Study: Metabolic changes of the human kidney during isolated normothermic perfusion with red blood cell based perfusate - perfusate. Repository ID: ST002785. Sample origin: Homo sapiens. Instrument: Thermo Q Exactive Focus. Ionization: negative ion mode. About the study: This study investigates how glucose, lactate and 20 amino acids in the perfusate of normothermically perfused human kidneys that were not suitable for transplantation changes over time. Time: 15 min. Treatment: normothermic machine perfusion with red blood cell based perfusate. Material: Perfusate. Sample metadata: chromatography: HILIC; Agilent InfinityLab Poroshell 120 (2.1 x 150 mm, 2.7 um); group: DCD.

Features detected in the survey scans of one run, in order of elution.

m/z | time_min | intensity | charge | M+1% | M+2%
174.895 | 12.80 | 2.5e5 | - | - | -
188.939 | 12.80 | 2.0e5 | - | - | -
248.960 | 12.80 | 8.6e4 | - | - | -
296.913 | 12.80 | 4.7e4 | - | - | -
175.005 | 12.80 | 4.5e4 | - | - | -
125.900 | 12.80 | 3.5e4 | - | - | -
179.056 | 12.80 | 3.4e4 | - | - | -
127.996 | 12.80 | 3.3e4 | - | - | -
98.967 | 12.81 | 5.6e4 | - | - | -
111.947 | 12.81 | 5.0e4 | - | - | -
280.921 | 12.81 | 2.5e5 | - | - | -
177.983 | 12.81 | 6.0e4 | - | - | -
219.175 | 12.81 | 4.9e4 | - | - | -
254.897 | 12.81 | 4.6e4 | - | - | -
486.021 | 12.81 | 4.0e4 | - | - | -
236.971 | 12.81 | 3.3e4 | - | - | -
117.928 | 12.82 | 1.5e5 | - | - | -
163.087 | 12.82 | 1.2e5 | - | - | -
329.030 | 12.82 | 6.5e4 | - | - | -
343.820 | 12.82 | 4.3e4 | - | - | -
134.973 | 12.82 | 1.3e5 | - | - | -
174.907 | 12.82 | 5.0e4 | - | - | -
116.035 | 12.82 | 4.1e4 | - | - | -
147.049 | 12.82 | 3.8e4 | - | - | -
452.080 | 12.82 | 3.4e4 | - | - | -
74.033 | 12.83 | 4.5e4 | - | - | -
293.926 | 12.83 | 3.8e4 | - | - | -
130.060 | 12.83 | 3.2e4 | - | - | -
174.893 | 12.83 | 2.2e5 | - | - | -
198.965 | 12.83 | 1.4e5 | - | - | -
196.863 | 12.83 | 6.1e4 | - | - | -
474.045 | 12.83 | 3.4e4 | - | - | -
681.968 | 12.84 | 3.9e4 | - | - | -
134.865 | 12.85 | 4.7e4 | - | - | -
159.939 | 12.85 | 4.6e4 | - | - | -
272.923 | 12.86 | 4.2e4 | - | - | -
174.894 | 12.86 | 2.7e5 | - | - | -
196.864 | 12.86 | 7.6e4 | - | - | -
214.910 | 12.86 | 4.3e4 | - | - | -
293.175 | 12.86 | 3.8e4 | - | - | -
658.774 | 12.86 | 3.6e4 | - | - | -
392.042 | 12.87 | 7.2e4 | - | - | -
145.050 | 12.87 | 3.9e4 | - | - | -
315.254 | 12.87 | 3.5e4 | - | - | -
117.019 | 12.87 | 1.0e5 | - | - | -
144.111 | 12.87 | 8.2e4 | - | - | -
197.011 | 12.87 | 6.3e4 | - | - | -
165.951 | 12.87 | 5.8e4 | - | - | -
346.918 | 12.87 | 3.2e4 | - | - | -
164.011 | 12.88 | 5.2e4 | - | - | -
141.063 | 12.88 | 2.5e5 | - | - | -
82.003 | 12.88 | 5.9e4 | - | - | -
659.986 | 12.88 | 4.9e4 | - | - | -
132.030 | 12.88 | 4.8e4 | - | - | -
354.891 | 12.88 | 3.6e4 | - | - | -
308.060 | 12.89 | 1.2e5 | - | - | -
143.071 | 12.89 | 7.4e4 | - | - | -
205.071 | 12.89 | 5.4e4 | - | - | -
175.005 | 12.89 | 4.8e4 | - | - | -
179.056 | 12.89 | 4.2e4 | - | - | -
174.896 | 12.90 | 2.2e5 | - | - | -
162.978 | 12.90 | 4.3e4 | - | - | -
125.900 | 12.90 | 4.0e4 | - | - | -
265.147 | 12.90 | 3.7e4 | - | - | -
152.035 | 12.90 | 3.2e4 | - | - | -
466.013 | 12.91 | 1.3e5 | - | - | -
162.041 | 12.91 | 9.5e4 | - | - | -
178.980 | 12.91 | 4.3e4 | - | - | -
229.119 | 12.91 | 8.2e4 | - | - | -
103.003 | 12.91 | 8.0e4 | - | - | -
191.055 | 12.91 | 6.6e4 | - | - | -
703.949 | 12.91 | 3.3e4 | - | - | -
157.050 | 12.92 | 1.3e5 | - | - | -
123.021 | 12.92 | 9.5e4 | - | - | -
304.078 | 12.92 | 3.2e4 | - | - | -
159.030 | 12.92 | 3.1e4 | - | - | -
161.045 | 12.92 | 2.4e5 | - | - | -
239.016 | 12.93 | 1.2e5 | - | - | -
143.034 | 12.93 | 3.5e4 | - | - | -
163.024 | 12.93 | 1.0e5 | - | - | -
186.077 | 12.93 | 9.4e4 | - | - | -
247.990 | 12.94 | 1.8e5 | - | - | -
200.953 | 12.94 | 1.1e5 | - | - | -
235.953 | 12.94 | 7.1e4 | - | - | -
122.033 | 12.94 | 5.2e4 | - | - | -
316.044 | 12.94 | 4.0e4 | - | - | -
289.104 | 12.94 | 2.7e5 | 1 | 14 | -
133.014 | 12.94 | 2.3e5 | - | - | -
177.040 | 12.94 | 1.5e5 | - | - | -
205.035 | 12.94 | 1.4e5 | - | - | -
76.979 | 12.94 | 4.6e4 | - | - | -
171.066 | 12.94 | 3.3e4 | - | - | -
123.902 | 12.95 | 1.1e5 | - | - | -
190.035 | 12.95 | 6.8e4 | - | - | -
174.012 | 12.95 | 6.7e4 | - | - | -
140.986 | 12.95 | 6.6e4 | - | - | -
250.145 | 12.95 | 5.4e4 | - | - | -
172.901 | 12.96 | 7.9e4 | - | - | -
189.077 | 12.96 | 7.3e4 | - | - | -
119.070 | 12.96 | 5.1e4 | - | - | -
82.003 | 12.96 | 4.3e4 | - | - | -
129.019 | 12.96 | 2.7e5 | - | - | -
151.040 | 12.96 | 4.2e4 | - | - | -
284.919 | 12.96 | 3.5e4 | - | - | -
188.966 | 12.96 | 3.3e4 | - | - | -
370.060 | 12.97 | 1.7e5 | - | - | -
123.021 | 12.97 | 8.1e4 | - | - | -
149.009 | 12.97 | 7.4e4 | - | - | -
270.061 | 12.97 | 5.2e4 | - | - | -
140.981 | 12.97 | 4.4e4 | - | - | -
158.969 | 12.98 | 5.0e4 | - | - | -
156.893 | 12.98 | 4.6e4 | - | - | -
221.066 | 12.98 | 3.8e4 | - | - | -
187.097 | 12.98 | 3.5e4 | - | - | -
175.020 | 12.98 | 2.5e5 | - | - | -
85.029 | 12.98 | 5.2e4 | - | - | -
162.041 | 12.98 | 4.1e4 | - | - | -
178.963 | 12.98 | 4.0e4 | - | - | -
548.866 | 12.99 | 2.2e5 | - | - | -
111.009 | 12.99 | 1.2e5 | - | - | -
174.899 | 12.99 | 9.5e4 | - | - | -
185.154 | 12.99 | 3.8e4 | - | - | -
158.046 | 12.99 | 6.5e4 | - | - | -
119.001 | 13.00 | 4.7e4 | - | - | -
192.911 | 13.00 | 4.4e4 | - | - | -
353.010 | 13.00 | 3.3e4 | - | - | -
115.007 | 13.01 | 2.5e5 | - | - | -
141.061 | 13.02 | 1.6e5 | - | - | -
125.900 | 13.02 | 4.5e4 | - | - | -
290.077 | 13.03 | 3.6e4 | - | - | -
174.894 | 13.03 | 3.0e5 | - | - | -
207.014 | 13.03 | 4.0e4 | - | - | -
308.900 | 13.03 | 3.5e4 | - | - | -
444.076 | 13.03 | 3.5e4 | - | - | -
344.319 | 13.04 | 3.7e4 | - | - | -
151.040 | 13.04 | 3.5e4 | - | - | -
80.012 | 13.05 | 8.9e4 | - | - | -
209.030 | 13.05 | 4.8e4 | - | - | -
78.956 | 13.05 | 3.9e4 | - | - | -
210.088 | 13.05 | 3.3e4 | - | - | -
175.017 | 13.05 | 2.7e5 | - | - | -
119.069 | 13.05 | 5.0e4 | - | - | -
158.956 | 13.05 | 3.3e4 | - | - | -
140.973 | 13.06 | 1.3e5 | - | - | -
96.977 | 13.07 | 6.3e4 | - | - | -
193.023 | 13.07 | 9.6e4 | - | - | -
287.397 | 13.07 | 4.5e4 | - | - | -
202.035 | 13.07 | 4.3e4 | - | - | -
80.974 | 13.09 | 2.7e5 | - | - | -
185.154 | 13.09 | 3.4e4 | - | - | -
140.972 | 13.10 | 1.1e5 | - | - | -
269.248 | 13.10 | 3.3e4 | - | - | -
175.005 | 13.10 | 6.0e4 | - | - | -
146.025 | 13.10 | 3.3e4 | - | - | -
125.900 | 13.11 | 3.5e4 | - | - | -
145.050 | 13.11 | 3.2e4 | - | - | -
256.905 | 13.11 | 3.2e4 | - | - | -
145.077 | 13.11 | 3.1e4 | - | - | -
174.899 | 13.11 | 8.5e4 | - | - | -
100.010 | 13.12 | 6.8e4 | - | - | -
115.007 | 13.14 | 2.5e5 | - | - | -
98.972 | 13.15 | 4.0e4 | - | - | -
318.360 | 13.16 | 3.2e4 | - | - | -
348.816 | 13.17 | 3.2e4 | - | - | -
388.876 | 13.18 | 8.0e4 | - | - | -
287.081 | 13.18 | 2.3e5 | - | - | -
185.154 | 13.18 | 3.5e4 | - | - | -
159.077 | 13.19 | 3.2e4 | - | - | -
141.062 | 13.19 | 7.4e4 | - | - | -
145.077 | 13.19 | 3.1e4 | - | - | -
467.047 | 13.21 | 6.8e4 | - | - | -
276.886 | 13.21 | 3.6e4 | - | - | -
533.067 | 13.22 | 4.1e4 | - | - | -
123.988 | 13.23 | 4.3e4 | - | - | -
174.908 | 13.24 | 6.4e4 | - | - | -
158.127 | 13.24 | 3.4e4 | - | - | -
115.007 | 13.25 | 2.5e5 | - | - | -
125.900 | 13.25 | 3.9e4 | - | - | -
76.970 | 13.26 | 5.6e4 | - | - | -
76.979 | 13.26 | 4.8e4 | - | - | -
172.088 | 13.27 | 3.8e4 | - | - | -
138.935 | 13.27 | 3.2e4 | - | - | -
156.893 | 13.28 | 4.0e4 | - | - | -
174.895 | 13.28 | 2.6e5 | - | - | -
403.831 | 13.28 | 3.5e4 | - | - | -
119.000 | 13.29 | 4.7e4 | - | - | -
174.897 | 13.30 | 1.9e5 | - | - | -
85.029 | 13.30 | 5.7e4 | - | - | -
119.070 | 13.30 | 5.0e4 | - | - | -
256.939 | 13.31 | 3.3e4 | - | - | -
199.957 | 13.31 | 3.2e4 | - | - | -
175.017 | 13.31 | 2.6e5 | - | - | -
125.900 | 13.32 | 4.5e4 | - | - | -
201.123 | 13.32 | 3.7e4 | - | - | -
352.924 | 13.32 | 1.9e5 | - | - | -
176.935 | 13.32 | 3.4e4 | - | - | -
115.007 | 13.33 | 2.6e5 | - | - | -
140.972 | 13.34 | 5.7e4 | - | - | -
119.000 | 13.34 | 4.5e4 | - | - | -
174.895 | 13.35 | 2.6e5 | - | - | -
125.900 | 13.35 | 4.0e4 | - | - | -
141.062 | 13.36 | 5.5e4 | - | - | -
174.893 | 13.38 | 2.3e5 | - | - | -
78.958 | 13.39 | 2.8e5 | - | - | -
199.957 | 13.39 | 3.1e4 | - | - | -
175.017 | 13.39 | 2.5e5 | - | - | -
125.900 | 13.40 | 3.8e4 | - | - | -
174.894 | 13.41 | 2.7e5 | - | - | -
175.020 | 13.41 | 1.7e5 | - | - | -
119.000 | 13.41 | 4.6e4 | - | - | -
196.914 | 13.42 | 5.8e4 | - | - | -
76.979 | 13.42 | 3.6e4 | - | - | -
78.958 | 13.44 | 2.8e5 | - | - | -
123.022 | 13.44 | 9.8e4 | - | - | -
175.020 | 13.45 | 2.2e5 | - | - | -
80.974 | 13.46 | 2.0e5 | - | - | -
145.098 | 13.46 | 1.4e5 | - | - | -
638.005 | 13.46 | 7.3e4 | - | - | -
174.893 | 13.47 | 2.4e5 | - | - | -
224.096 | 13.47 | 6.3e4 | - | - | -
88.988 | 13.47 | 2.2e5 | - | - | -
140.986 | 13.48 | 5.5e4 | - | - | -
156.894 | 13.49 | 3.7e4 | - | - | -
464.036 | 13.49 | 1.5e5 | 1 | 16 | -
140.972 | 13.49 | 5.2e4 | - | - | -
169.086 | 13.49 | 3.9e4 | - | - | -
85.029 | 13.50 | 5.6e4 | - | - | -
174.908 | 13.50 | 4.5e4 | - | - | -
175.006 | 13.53 | 3.8e4 | - | - | -
463.044 | 13.54 | 1.4e5 | - | - | -
724.828 | 13.54 | 3.5e4 | - | - | -
444.032 | 13.54 | 2.5e5 | - | - | -
174.895 | 13.55 | 2.7e5 | - | - | -
119.001 | 13.55 | 4.9e4 | - | - | -
156.893 | 13.55 | 3.5e4 | - | - | -
76.970 | 13.56 | 5.7e4 | - | - | -
175.019 | 13.57 | 2.4e5 | - | - | -
175.016 | 13.58 | 2.2e5 | - | - | -
141.061 | 13.58 | 4.4e4 | - | - | -
145.050 | 13.58 | 3.2e4 | - | - | -
115.007 | 13.60 | 2.7e5 | - | - | -
76.979 | 13.60 | 3.7e4 | - | - | -
84.009 | 13.60 | 5.3e4 | - | - | -
125.900 | 13.60 | 3.8e4 | - | - | -
140.973 | 13.60 | 3.7e4 | - | - | -
174.899 | 13.61 | 6.5e4 | - | - | -
276.886 | 13.61 | 5.3e4 | - | - | -
332.909 | 13.63 | 9.5e4 | - | - | -
526.884 | 13.65 | 2.8e5 | - | - | -
125.900 | 13.65 | 3.5e4 | - | - | -
76.970 | 13.65 | 5.0e4 | - | - | -
141.062 | 13.65 | 3.5e4 | - | - | -
94.990 | 13.66 | 9.2e4 | - | - | -
174.895 | 13.68 | 2.5e5 | - | - | -
445.034 | 13.68 | 4.6e4 | - | - | -
125.900 | 13.69 | 4.4e4 | - | - | -
96.977 | 13.71 | 5.9e4 | - | - | -
76.970 | 13.71 | 5.7e4 | - | - | -
175.005 | 13.73 | 5.4e4 | - | - | -
174.907 | 13.73 | 5.2e4 | - | - | -
140.986 | 13.75 | 6.7e4 | - | - | -
78.958 | 13.77 | 2.8e5 | - | - | -
272.924 | 13.77 | 1.2e5 | - | - | -
175.017 | 13.78 | 2.4e5 | - | - | -
78.959 | 13.78 | 2.4e5 | - | - | -
88.988 | 13.78 | 2.0e5 | - | - | -
76.970 | 13.80 | 5.3e4 | - | - | -
287.081 | 13.81 | 2.8e5 | - | - | -
174.907 | 13.82 | 4.8e4 | - | - | -
78.959 | 13.82 | 2.4e5 | - | - | -
78.958 | 13.86 | 2.5e5 | - | - | -
85.029 | 13.86 | 6.0e4 | - | - | -
98.967 | 13.86 | 3.7e4 | - | - | -
76.970 | 13.89 | 5.7e4 | - | - | -
175.007 | 13.89 | 3.6e4 | - | - | -
100.985 | 13.89 | 2.7e5 | - | - | -
125.900 | 13.89 | 4.4e4 | - | - | -
84.009 | 13.91 | 5.5e4 | - | - | -
78.959 | 13.92 | 2.3e5 | - | - | -
136.991 | 13.96 | 5.9e4 | - | - | -
111.000 | 13.97 | 5.7e4 | - | - | -
119.070 | 13.97 | 4.7e4 | - | - | -
151.061 | 13.97 | 3.5e4 | - | - | -
96.977 | 13.98 | 6.9e4 | - | - | -
125.900 | 13.98 | 4.1e4 | - | - | -
140.972 | 13.99 | 3.3e4 | - | - | -
78.958 | 14.01 | 2.3e5 | - | - | -
80.975 | 14.04 | 1.7e5 | - | - | -
140.986 | 14.04 | 6.1e4 | - | - | -
100.985 | 14.05 | 2.7e5 | - | - | -
272.888 | 14.05 | 1.6e5 | - | - | -
256.871 | 14.05 | 7.1e4 | - | - | -
96.977 | 14.05 | 6.6e4 | - | - | -
156.894 | 14.05 | 3.7e4 | - | - | -
406.840 | 14.05 | 3.6e4 | - | - | -
76.970 | 14.06 | 6.2e4 | - | - | -
78.958 | 14.07 | 2.3e5 | - | - | -
199.957 | 14.08 | 3.2e4 | - | - | -
115.007 | 14.10 | 2.4e5 | - | - | -
141.062 | 14.10 | 3.5e4 | - | - | -
174.893 | 14.10 | 2.0e5 | - | - | -
125.900 | 14.11 | 4.4e4 | - | - | -
151.040 | 14.11 | 4.1e4 | - | - | -
78.958 | 14.13 | 2.2e5 | - | - | -
175.005 | 14.14 | 3.8e4 | - | - | -
175.020 | 14.16 | 1.7e5 | - | - | -
119.070 | 14.16 | 5.4e4 | - | - | -
172.088 | 14.16 | 3.1e4 | - | - | -
96.977 | 14.17 | 7.1e4 | - | - | -
125.900 | 14.17 | 3.7e4 | - | - | -
175.020 | 14.20 | 1.9e5 | - | - | -
154.965 | 14.21 | 3.3e4 | - | - | -
98.967 | 14.21 | 4.1e4 | - | - | -
78.958 | 14.23 | 2.3e5 | - | - | -
201.412 | 14.23 | 3.1e4 | - | - | -
118.999 | 14.24 | 4.6e4 | - | - | -
88.988 | 14.25 | 1.6e5 | - | - | -
78.958 | 14.27 | 2.2e5 | - | - | -
76.970 | 14.27 | 5.3e4 | - | - | -
125.900 | 14.28 | 3.9e4 | - | - | -
175.017 | 14.29 | 2.2e5 | - | - | -
174.897 | 14.29 | 8.3e4 | - | - | -
174.899 | 14.29 | 5.9e4 | - | - | -
119.069 | 14.29 | 4.9e4 | - | - | -
76.970 | 14.30 | 5.3e4 | - | - | -
84.009 | 14.31 | 5.4e4 | - | - | -
175.005 | 14.33 | 4.2e4 | - | - | -
78.958 | 14.34 | 2.2e5 | - | - | -
76.970 | 14.34 | 5.4e4 | - | - | -
88.988 | 14.35 | 1.8e5 | - | - | -
174.894 | 14.35 | 2.2e5 | - | - | -
119.000 | 14.35 | 4.8e4 | - | - | -
175.018 | 14.38 | 2.1e5 | - | - | -
119.070 | 14.38 | 4.9e4 | - | - | -
76.970 | 14.39 | 5.5e4 | - | - | -
125.900 | 14.39 | 3.6e4 | - | - | -
88.988 | 14.40 | 1.9e5 | - | - | -
207.138 | 14.40 | 3.1e4 | - | - | -
78.958 | 14.41 | 2.3e5 | - | - | -
96.977 | 14.42 | 7.5e4 | - | - | -
174.894 | 14.43 | 2.0e5 | - | - | -
118.999 | 14.43 | 5.1e4 | - | - | -
78.958 | 14.45 | 2.3e5 | - | - | -
125.900 | 14.46 | 4.2e4 | - | - | -
174.896 | 14.49 | 1.7e5 | - | - | -
98.967 | 14.50 | 4.3e4 | - | - | -
156.895 | 14.50 | 3.4e4 | - | - | -
78.959 | 14.50 | 1.6e5 | - | - | -
194.409 | 14.50 | 5.8e4 | - | - | -
174.907 | 14.50 | 4.2e4 | - | - | -
174.893 | 14.51 | 2.0e5 | - | - | -
175.022 | 14.51 | 5.5e4 | - | - | -
175.006 | 14.52 | 3.3e4 | - | - | -
122.033 | 14.53 | 3.4e4 | - | - | -
96.977 | 14.54 | 6.5e4 | - | - | -
119.069 | 14.54 | 5.3e4 | - | - | -
172.088 | 14.55 | 3.3e4 | - | - | -
174.893 | 14.56 | 1.7e5 | - | - | -
78.958 | 14.56 | 1.7e5 | - | - | -
96.977 | 14.57 | 6.8e4 | - | - | -
76.970 | 14.57 | 6.1e4 | - | - | -
175.018 | 14.59 | 2.2e5 | - | - | -
78.958 | 14.59 | 2.2e5 | - | - | -
175.020 | 14.61 | 1.5e5 | - | - | -
187.097 | 14.62 | 3.3e4 | - | - | -
174.894 | 14.63 | 2.1e5 | - | - | -
119.000 | 14.63 | 5.1e4 | - | - | -
156.892 | 14.63 | 3.1e4 | - | - | -
76.970 | 14.64 | 6.1e4 | - | - | -
174.899 | 14.65 | 4.4e4 | - | - | -
76.970 | 14.66 | 5.2e4 | - | - | -
583.974 | 14.67 | 6.2e4 | - | - | -
125.900 | 14.68 | 3.8e4 | - | - | -
85.029 | 14.72 | 5.1e4 | - | - | -
136.991 | 14.74 | 5.3e4 | - | - | -
96.977 | 14.75 | 7.1e4 | - | - | -
125.900 | 14.75 | 3.8e4 | - | - | -
78.958 | 14.76 | 2.3e5 | - | - | -
174.895 | 14.76 | 1.9e5 | - | - | -
78.959 | 14.78 | 1.4e5 | - | - | -
119.070 | 14.78 | 4.9e4 | - | - | -
78.958 | 14.79 | 1.8e5 | - | - | -
140.986 | 14.79 | 7.6e4 | - | - | -
175.016 | 14.82 | 1.5e5 | - | - | -
96.977 | 14.83 | 7.3e4 | - | - | -
74.033 | 14.83 | 3.9e4 | - | - | -
76.970 | 14.84 | 5.7e4 | - | - | -
174.908 | 14.84 | 4.1e4 | - | - | -
175.005 | 14.85 | 3.7e4 | - | - | -
78.958 | 14.86 | 2.1e5 | - | - | -
125.900 | 14.88 | 3.8e4 | - | - | -
175.018 | 14.89 | 2.0e5 | - | - | -
174.899 | 14.89 | 6.3e4 | - | - | -
119.069 | 14.89 | 5.2e4 | - | - | -
76.970 | 14.91 | 5.5e4 | - | - | -
118.999 | 14.91 | 4.7e4 | - | - | -
207.014 | 14.92 | 3.4e4 | - | - | -
159.077 | 14.94 | 3.1e4 | - | - | -
174.907 | 14.95 | 4.1e4 | - | - | -
76.970 | 14.97 | 6.1e4 | - | - | -
